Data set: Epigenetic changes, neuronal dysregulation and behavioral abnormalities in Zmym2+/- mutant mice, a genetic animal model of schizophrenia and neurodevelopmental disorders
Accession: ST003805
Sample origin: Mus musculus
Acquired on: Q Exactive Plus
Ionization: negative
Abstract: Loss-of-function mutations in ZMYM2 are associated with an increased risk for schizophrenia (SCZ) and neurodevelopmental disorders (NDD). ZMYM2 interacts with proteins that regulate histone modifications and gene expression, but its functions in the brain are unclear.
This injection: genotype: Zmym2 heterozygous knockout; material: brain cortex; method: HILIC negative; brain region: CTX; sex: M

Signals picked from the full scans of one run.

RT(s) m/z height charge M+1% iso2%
273 154.948 6.1e6 - - -
273 151.026 1.5e6 - - -
273 141.017 1.0e7 - - -
273 173.009 4.3e6 1 7 -
275 141.017 1.2e7 - - -
275 151.026 7.8e6 - - -
276 225.100 5.9e6 1 11 1
276 172.958 9.7e6 - - -
276 154.948 9.6e6 - - -
276 175.043 8.8e6 - - -
276 186.974 2.7e6 - - -
276 207.070 2.4e6 - - -
276 168.963 1.5e6 1 2 8
277 151.026 1.2e7 - - -
277 141.017 1.3e7 - - -
277 232.925 1.4e6 - - -
279 151.026 2.9e7 - - -
283 151.026 4.7e7 - - -
285 152.030 2.7e6 - - -
286 152.030 2.9e6 - - -
287 151.026 5.9e7 - - -
288 152.030 3.7e6 1 8 1
290 151.026 6.6e7 - - -
290 108.020 1.6e6 - - -
291 154.948 3.4e6 - - -
297 142.999 1.4e6 1 5 -
298 173.009 5.1e6 1 7 -
299 154.948 3.3e6 1 0 -
300 146.046 1.5e7 - - -
301 102.056 1.5e7 - - -
301 88.040 2.5e6 - - -
302 146.046 7.0e7 - - -
304 114.020 2.4e6 - - -
304 88.040 2.9e7 - - -
304 315.081 4.4e6 1 12 2
304 337.063 1.7e6 - - -
304 146.046 1.6e8 1 6 1
304 102.056 5.2e7 1 4 -
304 128.035 5.0e7 - - -
304 168.028 5.7e6 - - -
305 114.020 3.8e6 - - -
305 301.066 4.3e6 - - -
305 129.039 2.9e6 1 11 -
305 71.014 1.5e6 1 5 -
306 133.034 4.8e6 1 2 -
306 102.056 3.7e7 1 0 -
306 114.020 4.5e6 1 4 -
307 71.014 1.5e6 - - -
307 132.030 1.1e8 1 4 1
307 88.040 4.6e7 1 3 -
307 115.004 1.4e7 - - -
307 287.050 3.5e6 1 8 -
310 154.948 3.0e6 - - -
310 139.015 2.3e6 - - -
311 154.948 3.5e6 - - -
313 145.098 3.5e6 1 7 -
313 173.009 2.8e6 - - -
314 154.948 3.9e6 1 0 -
315 154.948 3.9e6 - - -
317 154.948 4.2e6 - - -
319 98.972 4.8e6 - - -
321 139.015 2.1e6 - - -
321 98.972 5.2e6 - - -
322 98.972 6.1e6 - - -
323 173.009 2.1e6 - - -
324 98.972 5.9e6 - - -
324 154.948 4.6e6 - - -
327 154.948 4.5e6 1 0 -
328 154.948 4.4e6 - - -
328 76.970 1.4e6 - - -
331 154.948 4.7e6 - - -
331 76.970 1.5e6 - - -
332 154.948 4.8e6 - - -
337 154.948 5.0e6 - - -
340 154.948 5.1e6 - - -
344 154.948 5.3e6 1 0 -
346 154.948 5.3e6 - - -
347 154.948 5.4e6 - - -
350 154.948 5.5e6 - - -
354 76.970 1.4e6 - - -
356 76.970 1.5e6 - - -
357 154.948 6.0e6 - - -
361 154.948 6.1e6 - - -
361 168.043 4.3e6 1 4 -
364 154.948 6.1e6 - - -
367 76.970 1.5e6 - - -
369 154.948 6.4e6 - - -
375 154.948 6.7e6 - - -
381 172.958 8.0e6 - - -
381 154.948 6.7e6 - - -
385 88.040 1.9e6 - - -
386 174.041 1.3e7 - - -
387 78.959 3.5e6 - - -
387 174.041 4.1e7 1 15 -
388 76.970 1.5e6 - - -
388 188.057 4.2e6 1 9 1
389 78.959 7.4e6 - - -
390 140.012 7.1e6 1 10 1
390 112.041 3.1e6 - - -
390 78.959 7.5e6 - - -
390 156.030 8.2e6 - - -
391 88.040 2.1e7 - - -
392 78.959 5.4e6 - - -
392 71.014 2.0e6 - - -
392 88.040 3.6e7 - - -
393 156.030 1.6e7 - - -
393 176.045 2.8e6 - - -
393 96.993 2.0e6 - - -
393 174.041 3.3e8 - - -
393 71.014 2.5e6 - - -
394 174.041 3.7e8 1 7 1
394 88.040 5.0e7 - - -
394 114.020 3.0e7 - - -
394 115.004 2.2e7 1 4 1
394 156.030 1.8e7 1 7 1
394 112.040 8.4e6 1 5 -
394 131.054 5.3e6 1 2 -
395 130.051 9.2e7 - - -
395 88.040 4.7e7 1 3 1
395 71.014 3.1e6 - - -
395 132.030 2.6e6 - - -
395 96.993 2.1e6 1 5 -
396 161.046 1.5e6 - - -
398 129.019 3.1e6 - - -
398 112.041 2.7e6 - - -
398 88.040 9.3e6 - - -
399 88.040 4.5e6 - - -
399 147.030 7.6e6 1 5 1
399 129.020 6.2e6 1 6 1
399 154.948 5.7e6 - - -
400 73.030 1.9e6 - - -
400 76.970 1.4e6 - - -
400 135.030 2.1e6 - - -
401 154.948 5.5e6 - - -
401 71.014 1.6e6 - - -
401 73.030 2.5e6 - - -
402 135.030 3.1e6 - - -
402 117.019 4.8e6 1 5 -
402 89.024 2.8e6 - - -
402 73.030 2.6e6 - - -
402 71.014 2.5e6 - - -
403 71.014 3.2e6 - - -
403 135.030 3.3e6 1 4 1
403 115.004 3.2e7 - - -
404 115.004 4.4e7 - - -
406 72.993 2.2e6 - - -
406 133.014 1.0e8 1 5 1
406 115.004 5.6e7 - - -
407 71.014 5.9e6 - - -
407 89.024 5.8e6 - - -
407 116.007 2.6e6 1 2 -
409 71.014 4.0e6 - - -
409 89.024 3.7e6 - - -
410 89.024 2.5e6 - - -
411 154.948 5.5e6 - - -
411 89.024 1.7e6 - - -
412 154.948 5.4e6 - - -
416 154.948 5.6e6 - - -
418 154.948 5.6e6 - - -
423 156.991 2.8e6 1 5 -
424 154.948 5.6e6 - - -
426 96.970 1.4e6 - - -
428 154.948 5.4e6 1 0 -
428 96.970 1.9e6 - - -
429 154.948 5.3e6 - - -
429 96.970 2.0e6 - - -
431 154.948 5.6e6 - - -
431 78.959 3.3e6 - - -
431 96.960 3.0e6 - - -
433 96.960 3.6e6 - - -
433 78.959 6.2e6 - - -
434 88.988 1.6e6 1 2 -
434 78.959 6.4e6 - - -
434 110.985 2.4e6 1 1 -
435 259.023 5.1e6 1 7 2
435 154.948 4.9e6 - - -
435 96.970 1.5e6 - - -
440 154.948 6.3e6 - - -
442 154.948 6.4e6 1 0 -
447 154.948 6.2e6 - - -
450 154.948 7.2e6 - - -
450 121.030 2.9e6 1 8 -
450 165.020 1.6e6 - - -
455 154.948 6.7e6 - - -
456 154.948 6.6e6 - - -
459 154.948 7.0e6 - - -
462 154.948 7.2e6 - - -
466 154.948 7.3e6 - - -
469 154.948 7.6e6 - - -
472 154.948 7.6e6 - - -
473 232.925 1.5e6 - - -
473 154.948 7.0e6 - - -
475 96.970 3.8e6 - - -
476 78.959 7.4e6 - - -
477 78.959 1.2e7 - - -
477 96.970 1.0e7 - - -
477 78.959 1.6e7 - - -
479 88.988 1.9e6 1 2 -
480 168.991 1.6e6 - - -
481 176.936 6.3e6 1 0 -
